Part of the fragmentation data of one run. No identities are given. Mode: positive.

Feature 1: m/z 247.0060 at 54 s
125.001 26
143.012 47
143.983 35
153.895 32
159.007 100
168.917 22
168.991 36
171.905 54
186.929 57
187.002 57

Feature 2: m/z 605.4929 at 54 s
137.924 13
152.948 45
155.936 16
170.959 100
188.970 14
247.928 14
545.488 79
545.985 22
546.489 11
575.489 16

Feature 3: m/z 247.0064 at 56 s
140.997 18
143.013 32
143.985 41
153.896 25
159.007 100
168.917 26
168.990 25
171.906 36
186.928 38
187.002 62

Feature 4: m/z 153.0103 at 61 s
78.997 12
97.008 100
101.013 23
104.995 27
109.012 13
110.020 24
122.969 10
123.009 20
140.983 38
141.015 20

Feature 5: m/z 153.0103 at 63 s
78.995 30
97.007 100
104.997 11
108.993 17
109.011 26
110.019 43
123.008 26
139.001 29
140.979 58
141.015 23

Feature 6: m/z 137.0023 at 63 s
77.987 50
85.982 6
86.003 25
86.993 62
95.009 100
95.999 79
96.992 7
104.015 73
105.004 6
108.010 9

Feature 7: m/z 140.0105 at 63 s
78.993 24
81.982 11
97.007 100
99.005 51
101.971 9
106.954 10
106.975 11
110.011 36
119.018 10
124.966 21

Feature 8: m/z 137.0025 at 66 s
74.976 11
77.986 41
86.002 55
86.991 37
87.998 10
95.007 100
95.999 57
104.017 39
116.005 24
125.010 10

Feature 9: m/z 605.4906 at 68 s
152.946 53
155.934 18
170.958 85
173.947 9
188.972 11
536.480 11
545.488 100
545.982 27
566.489 12
575.492 16

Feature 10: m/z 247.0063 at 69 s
143.012 45
143.982 31
153.894 25
159.007 100
168.917 19
168.992 24
171.906 27
186.930 53
187.003 91
189.916 21

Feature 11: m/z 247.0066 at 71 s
90.903 15
140.996 17
143.013 28
143.984 39
159.008 100
168.917 26
168.991 33
171.904 25
186.930 45
187.002 52

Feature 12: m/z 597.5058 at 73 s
154.985 13
247.930 15
321.932 15
498.500 19
499.013 13
519.492 40
519.990 16
528.500 100
529.011 15
565.960 14

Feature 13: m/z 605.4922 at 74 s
137.925 19
152.949 42
155.937 20
170.957 100
188.965 17
536.482 11
545.491 94
545.997 16
546.496 10
575.492 21

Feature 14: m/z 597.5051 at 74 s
154.984 10
175.990 9
250.910 12
451.499 11
519.488 31
528.495 100
528.995 11
529.497 9
537.494 21
565.943 12

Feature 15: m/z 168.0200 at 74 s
91.986 21
92.994 13
100.001 62
101.006 32
102.000 100
108.016 95
109.007 32
110.009 23
138.020 23
138.992 17

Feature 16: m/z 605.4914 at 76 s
152.948 39
155.934 20
168.963 8
170.957 100
188.968 10
247.926 7
536.475 8
545.488 80
545.972 9
575.482 14

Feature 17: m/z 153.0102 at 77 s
78.995 47
90.980 13
97.007 100
108.991 16
110.018 13
123.007 27
139.001 14
140.979 31
141.018 40
141.991 15

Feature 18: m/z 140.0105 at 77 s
78.966 18
78.995 59
79.019 14
80.987 14
97.008 100
99.002 26
104.011 13
110.010 13
124.965 21
125.967 15

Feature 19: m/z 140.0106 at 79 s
78.996 35
80.983 12
90.985 25
96.000 13
97.009 100
99.003 38
101.994 14
104.960 14
119.014 32
124.967 25

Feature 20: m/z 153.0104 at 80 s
72.935 12
78.994 20
79.021 15
88.993 11
97.007 100
104.997 19
110.019 24
140.980 64
141.017 26
141.983 14

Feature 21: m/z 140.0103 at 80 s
78.993 18
79.020 15
80.991 72
90.000 27
97.007 100
99.003 58
110.008 15
122.969 37
124.964 42
133.001 19

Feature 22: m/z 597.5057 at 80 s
95.011 15
154.984 16
247.935 26
451.497 14
498.503 15
507.503 22
519.488 14
528.494 100
528.991 33
566.948 18

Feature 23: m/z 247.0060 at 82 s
90.902 16
140.998 30
143.013 39
143.986 26
159.008 100
168.916 20
168.992 35
171.904 40
186.927 44
187.002 44

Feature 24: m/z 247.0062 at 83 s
125.001 18
143.012 46
143.984 30
153.895 18
159.008 100
168.917 18
168.993 17
171.904 29
186.928 40
187.002 81

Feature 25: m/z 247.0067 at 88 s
125.003 19
143.012 46
143.985 35
153.895 27
159.008 100
168.917 17
168.993 24
171.905 32
186.929 24
187.003 56

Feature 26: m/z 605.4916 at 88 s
150.953 10
152.947 31
170.958 100
185.951 11
188.970 14
536.487 12
545.487 69
545.999 13
565.971 11
575.496 10

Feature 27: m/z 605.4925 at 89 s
137.926 13
152.948 46
155.934 25
170.960 100
188.966 14
527.474 11
545.489 87
545.984 28
565.973 10
575.491 10

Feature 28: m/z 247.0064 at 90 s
125.002 31
143.013 55
143.986 21
153.892 21
159.008 100
168.919 21
168.991 35
171.908 31
186.928 33
187.002 78

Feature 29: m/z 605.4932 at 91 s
152.948 53
155.934 28
170.958 96
188.969 14
453.945 14
536.485 16
545.486 100
545.998 16
546.492 15
575.482 14

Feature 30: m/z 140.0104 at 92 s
78.996 59
80.993 53
90.987 52
97.007 97
99.002 100
106.993 37
108.993 34
122.969 41
124.968 61
125.973 36

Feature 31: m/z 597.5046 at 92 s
136.977 9
170.956 10
442.490 11
519.485 20
519.985 11
528.498 100
528.996 35
529.484 10
537.503 16
565.970 15

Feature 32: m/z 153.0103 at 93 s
78.997 33
97.008 100
101.012 21
109.011 19
110.019 30
118.018 36
122.970 23
139.001 26
140.979 20
141.987 22

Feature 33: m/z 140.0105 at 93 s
79.000 93
97.006 65
99.002 100
110.014 26
116.970 26
119.012 40
122.972 37
123.981 25
124.965 66
125.000 49

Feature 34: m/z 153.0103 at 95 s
78.996 27
97.008 100
101.014 19
108.989 20
109.011 16
110.019 25
123.007 22
140.983 36
141.018 41
141.987 19

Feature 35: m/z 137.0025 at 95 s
77.988 32
86.004 18
86.992 100
95.010 90
95.998 79
102.957 10
104.014 75
108.011 9
116.006 24
118.947 8

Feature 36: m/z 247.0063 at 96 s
125.001 18
140.997 20
143.012 48
143.982 30
159.007 100
168.918 30
168.993 51
171.906 44
186.927 57
187.002 62

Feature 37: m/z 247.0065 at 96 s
125.001 12
143.012 47
143.983 25
153.894 19
159.007 100
168.920 17
168.991 24
171.906 32
186.930 35
187.001 45

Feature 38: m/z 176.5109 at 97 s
76.998 3
86.003 30
86.994 10
95.009 100
96.001 18
104.014 40
116.006 31
117.999 3
125.011 17
146.007 10

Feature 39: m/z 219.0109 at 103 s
97.007 7
99.001 5
125.973 5
140.998 18
143.929 5
143.984 35
152.968 4
158.954 8
159.007 100
219.010 5

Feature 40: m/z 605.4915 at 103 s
152.947 23
155.935 18
170.959 100
172.956 15
536.479 12
536.992 8
545.487 64
545.996 17
575.499 19
575.992 9

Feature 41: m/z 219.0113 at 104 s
80.989 9
125.973 11
140.994 21
143.984 84
144.947 7
158.944 9
158.962 9
159.007 100
201.000 11
219.011 13

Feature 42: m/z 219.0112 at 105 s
78.997 8
97.009 12
99.004 6
125.971 5
140.998 15
143.984 53
158.959 5
159.008 100
163.990 5
219.012 14

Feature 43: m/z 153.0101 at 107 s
78.996 92
79.022 41
97.008 100
104.993 37
108.992 21
118.016 21
122.972 44
123.008 44
140.981 44
141.016 46

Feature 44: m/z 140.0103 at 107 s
78.996 25
80.987 18
81.016 16
88.993 30
97.008 100
99.003 57
101.995 29
104.998 22
119.019 17
124.964 52

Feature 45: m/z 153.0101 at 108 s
78.996 33
97.007 100
101.014 27
104.995 14
109.012 15
110.020 26
118.017 14
123.011 21
141.017 21
141.989 14

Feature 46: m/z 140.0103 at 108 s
78.995 53
89.990 21
97.008 100
99.002 78
108.999 26
110.008 38
117.011 19
123.966 16
124.964 24
124.993 18

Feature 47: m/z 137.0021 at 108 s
76.997 9
77.985 9
78.988 6
86.002 18
86.993 100
95.008 90
95.998 70
97.007 12
104.015 49
116.008 11

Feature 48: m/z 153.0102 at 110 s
78.994 20
79.017 12
97.007 100
101.001 12
101.013 13
110.021 19
123.011 24
132.014 17
140.979 15
141.015 21

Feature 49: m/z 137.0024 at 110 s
74.979 11
77.987 17
86.004 20
86.992 100
87.992 12
95.009 91
95.998 89
104.013 82
105.007 13
116.006 23

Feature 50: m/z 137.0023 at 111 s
77.986 10
86.003 26
86.992 63
95.009 100
95.998 92
97.001 13
102.953 5
104.015 29
116.008 10
125.012 5

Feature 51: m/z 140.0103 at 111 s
77.017 15
78.996 66
80.989 26
97.007 87
99.003 100
110.009 31
117.015 16
120.990 18
124.965 77
127.988 16

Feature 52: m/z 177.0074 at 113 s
86.002 32
86.999 13
95.009 100
96.006 43
97.001 12
104.013 67
116.007 38
117.005 12
125.011 14
147.006 17

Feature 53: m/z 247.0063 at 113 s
125.000 24
140.996 28
143.013 40
143.983 31
159.008 100
168.918 11
168.989 25
171.907 34
186.928 37
187.001 72

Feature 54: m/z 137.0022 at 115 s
77.987 22
78.012 6
86.003 46
86.993 65
95.008 100
95.998 48
102.952 6
104.014 41
107.992 6
116.007 28

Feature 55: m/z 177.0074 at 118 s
86.003 23
86.999 20
95.009 100
96.005 42
104.014 52
105.014 11
116.006 33
117.004 24
118.000 11
125.010 14

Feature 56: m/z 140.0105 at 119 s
78.994 33
79.020 28
80.994 14
86.918 13
90.983 15
96.990 14
97.008 100
99.005 92
110.008 25
124.964 32

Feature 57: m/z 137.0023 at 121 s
77.986 14
78.993 7
86.002 24
86.993 61
87.998 9
95.009 100
95.999 63
104.015 69
108.011 9
116.008 14

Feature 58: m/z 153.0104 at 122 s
78.993 34
97.007 100
101.014 27
104.995 31
109.012 27
110.019 46
118.017 32
123.010 24
140.979 37
141.017 58

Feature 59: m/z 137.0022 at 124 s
77.988 23
86.004 15
86.992 69
87.995 11
95.009 100
95.999 84
97.004 12
104.014 42
116.006 15
116.994 9

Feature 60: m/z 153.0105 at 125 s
78.996 44
97.007 100
100.935 21
109.009 13
110.019 15
114.003 16
118.018 19
123.009 40
140.983 65
141.015 32

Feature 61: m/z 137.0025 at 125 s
77.988 68
86.001 27
86.991 85
95.009 77
95.999 80
97.003 15
104.014 100
108.012 14
116.006 27
125.010 10

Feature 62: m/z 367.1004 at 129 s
98.975 44
116.985 45
131.050 21
137.059 100
158.025 19
175.075 46
176.991 53
187.077 22
195.001 38
215.024 18

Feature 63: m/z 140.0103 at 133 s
78.997 12
80.989 25
84.976 12
88.984 26
97.008 72
99.004 100
110.009 14
117.014 45
124.964 45
127.950 16

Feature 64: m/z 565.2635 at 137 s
95.085 49
137.133 19
189.005 25
201.009 19
219.019 22
449.208 23
526.256 100
526.757 31
545.225 48
563.248 39

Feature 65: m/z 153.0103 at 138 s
78.995 36
97.008 100
101.014 34
104.993 17
110.017 19
123.005 16
140.964 13
140.982 56
141.017 23
141.990 39

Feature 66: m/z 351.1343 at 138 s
79.018 39
98.975 51
116.983 100
158.998 39
219.015 88
237.026 49
267.038 45
291.036 68
309.040 69
327.034 34

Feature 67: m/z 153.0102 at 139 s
78.997 38
97.008 100
108.990 18
110.019 27
118.018 30
118.986 13
122.965 11
123.008 19
140.979 13
141.017 35

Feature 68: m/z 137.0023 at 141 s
77.986 36
86.002 37
86.992 99
95.010 100
95.998 70
97.003 10
99.001 9
104.014 31
116.006 26
125.011 6

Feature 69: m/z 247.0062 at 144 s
90.902 20
143.013 38
143.984 43
153.896 25
159.007 100
168.917 21
168.992 42
171.903 39
186.929 60
187.001 91

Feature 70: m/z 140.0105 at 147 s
78.998 77
97.008 100
97.992 27
99.002 77
117.000 34
122.970 30
124.964 38
125.002 45
125.976 55
140.012 29

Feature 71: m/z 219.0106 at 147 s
122.990 8
125.976 12
140.999 31
143.932 13
143.984 48
153.928 8
158.956 24
159.008 100
168.945 8
219.008 14

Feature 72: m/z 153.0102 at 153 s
78.996 38
97.008 100
108.991 19
110.020 42
118.015 31
123.008 44
140.980 39
141.017 23
141.985 16
142.995 17

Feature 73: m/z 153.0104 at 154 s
90.948 11
97.007 100
106.990 10
108.991 20
110.019 21
118.009 11
123.007 10
140.980 27
141.013 13
141.988 22

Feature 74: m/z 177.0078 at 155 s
86.003 39
86.994 13
95.010 100
96.007 25
97.005 12
104.014 45
105.012 14
116.006 30
117.004 17
118.001 12

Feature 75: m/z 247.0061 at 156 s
125.002 20
143.013 52
153.894 29
159.007 100
168.918 32
168.990 28
171.905 49
186.929 79
187.003 65
189.915 19

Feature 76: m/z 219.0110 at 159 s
99.003 7
117.011 5
122.988 10
125.975 5
140.998 10
143.982 23
145.978 6
158.952 9
159.007 100
200.998 8

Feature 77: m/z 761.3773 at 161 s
79.020 75
85.025 23
129.054 35
147.067 38
321.225 12
339.230 100
340.236 16
357.245 38
375.251 39
485.308 14

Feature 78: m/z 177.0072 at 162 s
86.002 17
86.997 10
95.009 100
96.007 26
104.014 38
116.005 19
117.004 13
118.001 8
125.011 9
147.007 10

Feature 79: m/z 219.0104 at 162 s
97.006 6
99.004 10
110.985 8
140.996 21
143.929 7
143.986 36
159.007 100
159.073 7
159.953 5
219.010 10

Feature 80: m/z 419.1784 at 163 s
121.101 25
159.118 22
161.133 41
219.016 58
237.027 86
261.029 59
279.037 100
283.243 38
284.246 23
339.043 64

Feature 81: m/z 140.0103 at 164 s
78.996 39
80.992 21
88.993 34
97.007 99
99.003 100
99.084 15
110.012 22
117.015 30
122.976 13
124.968 29

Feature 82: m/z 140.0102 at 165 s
78.995 19
79.985 14
93.973 11
97.008 100
99.005 82
119.015 23
120.980 11
124.967 13
125.001 14
127.001 19

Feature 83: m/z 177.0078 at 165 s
86.003 27
86.995 13
95.009 100
96.007 24
97.003 9
104.014 32
116.007 21
117.004 18
118.001 9
126.009 9

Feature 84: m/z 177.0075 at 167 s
86.001 26
86.996 17
95.009 100
96.006 34
97.004 17
104.015 37
116.005 26
117.004 12
125.010 10
126.010 16

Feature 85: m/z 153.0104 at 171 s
88.959 12
94.976 13
97.006 100
101.013 16
104.996 11
108.957 10
109.012 16
120.955 14
140.982 17
141.017 52

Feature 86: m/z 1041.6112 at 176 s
85.027 16
129.055 14
321.221 16
339.232 100
340.234 19
357.244 53
375.256 28
503.303 21
521.314 48
522.315 13

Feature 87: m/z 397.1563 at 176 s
71.049 15
85.027 22
116.006 22
125.010 45
134.979 62
146.007 16
152.990 100
171.000 40
212.994 31
245.159 17

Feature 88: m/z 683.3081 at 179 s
79.020 100
95.046 16
135.081 12
137.094 10
151.081 9
433.187 11
509.264 17
527.220 16
527.269 23
545.280 17

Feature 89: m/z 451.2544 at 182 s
79.019 100
125.058 9
133.100 16
145.104 16
159.116 28
319.208 15
337.215 64
355.227 52
356.226 11
373.241 17

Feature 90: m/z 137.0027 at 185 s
76.999 5
77.986 14
86.003 25
86.992 55
87.929 5
95.009 100
95.998 76
97.005 12
104.015 54
116.007 10

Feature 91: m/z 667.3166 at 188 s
79.020 66
95.049 16
97.065 11
161.098 34
219.103 13
493.259 45
511.270 72
512.275 22
529.282 100
530.285 23

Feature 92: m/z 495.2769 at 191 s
95.049 46
143.088 38
161.097 100
187.114 39
203.107 35
213.128 65
255.138 37
453.265 62
467.280 76
495.275 59

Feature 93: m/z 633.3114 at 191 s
95.049 17
161.098 21
203.108 10
213.128 16
255.138 14
453.264 17
467.280 15
495.275 100
496.280 17
497.255 38

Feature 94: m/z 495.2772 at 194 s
95.050 46
133.068 42
157.104 72
159.086 44
161.099 43
187.113 41
203.112 62
213.130 61
255.141 42
495.278 100

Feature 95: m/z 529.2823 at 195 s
95.049 8
161.098 10
185.097 5
187.076 34
189.095 9
205.087 22
231.099 9
295.170 5
469.261 100
470.262 33

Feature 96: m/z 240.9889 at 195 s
84.958 100
102.969 17
120.980 12
134.978 11
138.994 6
152.991 11
162.974 20
169.103 6
180.984 22
198.994 15

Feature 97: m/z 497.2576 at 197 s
95.049 42
97.064 33
133.104 42
135.081 38
149.096 83
161.097 78
341.172 61
433.232 33
461.240 67
479.243 100

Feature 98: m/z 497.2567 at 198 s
97.066 55
111.080 38
121.064 35
133.101 34
147.082 37
149.098 57
161.097 100
463.246 35
479.250 32
481.258 34

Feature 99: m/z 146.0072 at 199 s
71.927 23
86.000 35
86.993 51
88.051 27
90.949 55
95.000 29
95.009 27
104.016 100
116.006 26
134.923 48

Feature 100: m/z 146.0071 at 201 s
70.956 22
71.919 21
76.991 17
86.003 30
90.947 37
95.010 100
96.001 49
104.014 32
116.907 17
134.923 29

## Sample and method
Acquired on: Maxis II HD Bruker q-TOF
Run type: standard
Study: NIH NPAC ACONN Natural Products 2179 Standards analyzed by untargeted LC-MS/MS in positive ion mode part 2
